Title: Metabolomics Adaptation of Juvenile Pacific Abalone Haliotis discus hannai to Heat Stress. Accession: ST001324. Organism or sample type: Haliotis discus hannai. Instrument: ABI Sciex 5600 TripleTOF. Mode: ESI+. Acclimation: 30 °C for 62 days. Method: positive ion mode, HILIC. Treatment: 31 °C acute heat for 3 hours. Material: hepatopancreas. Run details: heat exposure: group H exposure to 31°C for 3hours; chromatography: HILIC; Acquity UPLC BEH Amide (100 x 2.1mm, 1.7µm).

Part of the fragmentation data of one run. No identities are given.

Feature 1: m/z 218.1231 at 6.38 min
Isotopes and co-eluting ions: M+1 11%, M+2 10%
70.0677	100
116.0738	25
60.0574	17
130.1010	10
100.0792	8
113.0730	8
175.1160	8
55.0220	6
56.0525	6
74.0274	6

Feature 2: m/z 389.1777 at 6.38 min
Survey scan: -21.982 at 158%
389.1815	100
292.1223	29
114.0914	18
84.0841	12
111.0411	12
129.0565	12
130.0930	12
147.1153	12
175.0751	12
195.0720	12

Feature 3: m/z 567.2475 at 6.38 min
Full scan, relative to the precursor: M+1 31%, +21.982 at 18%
373.1601	100
391.1634	39
355.1465	23
134.0804	12
421.1956	12
295.1396	10
196.0959	7
221.1118	7
240.0804	7
359.1379	7

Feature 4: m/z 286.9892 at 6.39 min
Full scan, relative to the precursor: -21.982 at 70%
286.9861	100
88.1129	40
100.0764	40
59.0651	26
98.0637	26
114.0974	26
128.1115	26
130.0561	26
134.0820	26
142.1252	26

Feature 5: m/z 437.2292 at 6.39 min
437.2304	100
132.0638	31
234.1171	31
239.1364	31
420.1407	31
139.0561	21
204.0903	21
210.1431	21
233.1055	21
257.1298	21

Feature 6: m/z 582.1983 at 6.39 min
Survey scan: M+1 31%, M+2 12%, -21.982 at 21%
582.1939	100
217.1180	3
479.0430	1
112.0890	1
130.0994	1
204.0823	1
361.1113	1
366.1410	1
420.1926	1
479.2306	1

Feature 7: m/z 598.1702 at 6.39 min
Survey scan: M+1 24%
582.1906	100
354.2361	8
580.4084	8
217.1159	5
230.1243	5
337.2120	5
360.1400	5
380.1445	5
580.2256	5
581.1704	5

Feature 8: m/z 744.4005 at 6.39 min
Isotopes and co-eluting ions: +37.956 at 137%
744.4029	100
598.1704	26
727.3824	20
598.4075	15
726.2193	15
726.3708	15
211.1037	10
258.1109	10
486.2082	10
138.0669	5

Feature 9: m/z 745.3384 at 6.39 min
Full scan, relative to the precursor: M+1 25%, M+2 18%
728.3567	100
211.1057	75
727.3824	75
258.1086	50
303.1576	50
504.2230	50
567.1965	50
212.1176	25
240.0956	25
266.1006	25

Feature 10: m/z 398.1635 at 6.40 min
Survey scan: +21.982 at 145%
236.1469	100
106.0519	25
111.0455	19
87.0490	15
129.0580	12
84.0854	8
102.0599	8
104.1087	8
124.9989	8
126.0553	8

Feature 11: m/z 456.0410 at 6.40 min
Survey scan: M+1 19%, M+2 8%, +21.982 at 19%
138.0223	100
86.0958	35
106.0490	35
184.0261	35
185.0990	35
210.1431	35
236.1469	35
355.2312	35
398.2013	35
438.1065	35

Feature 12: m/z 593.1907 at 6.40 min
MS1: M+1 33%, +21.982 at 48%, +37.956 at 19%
137.0483	100
458.1642	8
145.0517	7
127.0417	3
163.0686	3
391.1884	3
431.1341	3
575.2065	3

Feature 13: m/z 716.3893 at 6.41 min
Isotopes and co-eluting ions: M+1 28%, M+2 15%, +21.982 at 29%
137.0500	100
593.2931	50
611.3435	50
84.0867	25
326.1360	25
384.2075	25
388.2450	25
399.2311	25
446.0781	25
474.1590	25

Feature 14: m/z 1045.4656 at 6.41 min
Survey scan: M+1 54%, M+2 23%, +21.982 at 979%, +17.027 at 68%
1027.4491	100
455.2212	85
716.3917	85
1028.4087	68
666.3192	51
802.3353	51
723.3403	34
877.3922	34
495.2106	17
512.2252	17

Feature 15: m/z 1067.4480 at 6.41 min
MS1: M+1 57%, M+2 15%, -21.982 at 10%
1067.4329	100
1045.4546	2

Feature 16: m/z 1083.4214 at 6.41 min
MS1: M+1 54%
1067.4282	100
1083.4097	80

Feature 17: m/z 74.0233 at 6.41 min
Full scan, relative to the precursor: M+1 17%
42.0400	100
46.0720	80
57.0521	60
43.0113	20
44.0525	20
58.0349	20
59.0434	20
40.0105	17
45.0524	17
54.0010	17

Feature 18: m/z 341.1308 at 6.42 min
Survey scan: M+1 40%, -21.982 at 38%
202.0656	100
70.0689	24
141.0499	24
185.0377	14
295.0525	14
110.0702	10
127.0353	10
130.0833	10
157.0437	10
175.1233	10

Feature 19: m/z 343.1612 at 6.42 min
144.1020	100
97.0311	94
114.0928	34
102.0925	27
100.1157	12
84.0828	10
198.1496	10
237.0157	10
70.0689	7
129.0803	7

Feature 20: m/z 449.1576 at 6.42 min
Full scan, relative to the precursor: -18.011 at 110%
157.0437	100
431.1367	100
127.0385	60
174.0483	60
175.0582	60
405.2027	60
413.1475	60
117.0705	40
120.0834	40
128.0415	40

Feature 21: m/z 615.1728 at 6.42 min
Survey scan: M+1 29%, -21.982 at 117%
413.1303	100
449.2770	67
468.2076	67
579.2711	67
597.2012	67
157.0543	33
159.0240	33
212.0683	33
213.0825	33
232.1173	33

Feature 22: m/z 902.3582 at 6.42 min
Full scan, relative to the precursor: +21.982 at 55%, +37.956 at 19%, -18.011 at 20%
551.1995	100
756.3005	61
188.0933	42
615.1536	42
902.3499	41
364.1215	31
569.2093	31
479.1257	21
533.2001	21
615.3523	21

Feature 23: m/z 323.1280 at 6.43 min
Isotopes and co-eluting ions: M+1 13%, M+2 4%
202.0716	100
123.0816	31
122.0766	14
141.0516	8
185.0453	7
128.0415	5
156.0609	5
323.1305	4

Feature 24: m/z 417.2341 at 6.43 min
337.2118	100
354.2359	74
210.1470	52
227.1769	46
355.2204	43
372.2510	34
228.1607	27
245.1847	27
112.0755	20
114.0943	20

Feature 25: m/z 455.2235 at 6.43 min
437.3330	100
209.1053	79
110.0732	65
210.1511	52
354.2385	52
337.2118	39
417.0957	39
101.1179	26
130.0881	26
181.1133	26

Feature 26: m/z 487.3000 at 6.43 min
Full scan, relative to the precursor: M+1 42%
487.2930	100
469.2998	23
211.1137	18
455.3409	18
70.0689	12
115.0977	12
130.0993	12
151.0857	12
173.0930	12
186.0886	12

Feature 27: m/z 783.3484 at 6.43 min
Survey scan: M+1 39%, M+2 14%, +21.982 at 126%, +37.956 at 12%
419.1617	100
624.2348	79
188.0895	38
606.2462	35
589.2300	33
347.1779	31
393.1862	28
160.0944	23
401.1537	23
110.0599	17

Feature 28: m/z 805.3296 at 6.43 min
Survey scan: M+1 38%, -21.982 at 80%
574.2460	100
783.3465	12
419.1646	9
415.1608	7
624.2523	7
572.5097	5
578.2501	5
646.2389	5
787.2687	5

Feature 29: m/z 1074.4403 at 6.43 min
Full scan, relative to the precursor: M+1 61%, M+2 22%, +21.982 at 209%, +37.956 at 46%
805.3190	100
574.2494	63
1056.4282	25
353.1418	13
646.2103	13
676.2474	13
782.8431	13
783.3307	13
787.2451	13
804.8724	13

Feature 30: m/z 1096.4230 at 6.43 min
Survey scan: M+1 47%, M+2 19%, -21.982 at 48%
1074.3992	100
531.2194	16
532.2239	8
930.3393	8
1037.3320	8
1056.4282	8
1069.4762	8
1073.5564	8
1074.5558	8
1078.4747	8

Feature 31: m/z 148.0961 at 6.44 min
84.0480	100
56.0535	21
41.0419	11
102.0598	5

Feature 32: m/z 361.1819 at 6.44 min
202.0657	100
232.1666	15
123.0801	14
84.0866	10
130.0865	9
185.0377	7
141.0500	6
122.0750	6
70.0665	4
128.0733	4

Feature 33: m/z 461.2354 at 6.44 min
461.2312	100
84.0841	28
332.0834	28
387.2349	28
86.0997	21
123.0801	21
145.1380	14
151.0858	14
154.0486	14
189.1259	14

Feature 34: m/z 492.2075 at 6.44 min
492.2004	100
118.0869	77
375.1224	40
241.0698	10
270.0625	10
46.0673	7
98.0595	7
138.0569	7
337.2144	7
70.0700	3

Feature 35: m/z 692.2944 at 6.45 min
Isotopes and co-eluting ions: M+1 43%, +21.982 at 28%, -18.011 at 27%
229.1233	100
492.2036	35
211.1097	26
446.1877	26
375.1252	17
149.0098	9
167.0857	9
168.0753	9
169.0934	9
173.0486	9

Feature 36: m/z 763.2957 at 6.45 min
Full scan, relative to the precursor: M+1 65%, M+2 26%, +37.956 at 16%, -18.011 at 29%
487.1938	100
211.1056	80
229.1276	60
151.0892	40
259.0983	40
277.1074	40
692.2335	40
169.0916	20
204.0782	20
505.1951	20

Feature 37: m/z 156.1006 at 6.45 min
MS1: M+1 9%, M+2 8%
110.0732	100
83.0628	75
93.0502	53
82.0566	22
114.0599	20
56.0535	12
68.0545	12
81.0465	12
86.0645	12
95.0645	12

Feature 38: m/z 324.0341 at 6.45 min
203.0657	100
202.0617	54
123.0816	38
124.0861	20
122.0719	14
141.0483	7
185.0396	6
46.0663	5
186.0445	4
142.0497	3

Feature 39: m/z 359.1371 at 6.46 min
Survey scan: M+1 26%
202.0637	100
359.1351	22
158.0809	15
98.0637	15
196.1332	12
185.0358	11
203.0697	9
100.0764	8
141.0483	8
156.0627	7

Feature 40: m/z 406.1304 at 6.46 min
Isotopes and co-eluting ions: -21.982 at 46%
406.1311	100
361.2340	14
223.0655	11
274.0864	11
287.0788	11
305.0934	11
361.1138	11
128.0733	7
130.0849	7
141.1017	7

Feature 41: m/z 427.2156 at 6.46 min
427.2126	100
383.2301	35
128.0685	17
208.1007	17
213.1256	17
409.1954	17
422.1939	17
70.0689	9
84.0789	9
86.0997	9

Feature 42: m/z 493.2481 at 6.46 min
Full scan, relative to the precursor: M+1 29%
493.2454	100
405.2282	29
475.2335	21
431.2506	16
118.0869	10
449.2563	9
376.1383	7
387.2183	7
304.1859	6
312.1985	4

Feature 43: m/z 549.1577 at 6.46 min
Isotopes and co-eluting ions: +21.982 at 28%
493.2422	100
213.1256	44
284.0488	44
120.0665	29
126.0568	29
169.0952	29
305.1352	29
323.1457	29
403.0953	29
405.2254	29

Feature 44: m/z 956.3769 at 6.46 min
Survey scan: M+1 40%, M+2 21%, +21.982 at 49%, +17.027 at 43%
956.3778	100
205.1093	75
238.0943	50
400.1440	50
549.2416	50
173.0800	25
305.1376	25
388.0760	25
414.1021	25
442.1924	25

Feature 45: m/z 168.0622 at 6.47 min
45.0373	100
44.9044	33
94.0424	33
95.0658	33
96.0466	33
109.0480	33
110.0673	33
121.0308	33
125.0585	33
168.0662	33

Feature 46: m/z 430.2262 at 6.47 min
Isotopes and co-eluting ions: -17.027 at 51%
430.2241	100
283.0549	18
114.0929	12
223.1411	12
297.1829	12
340.1885	12
412.1770	12
86.0971	6
102.0627	6
111.0469	6
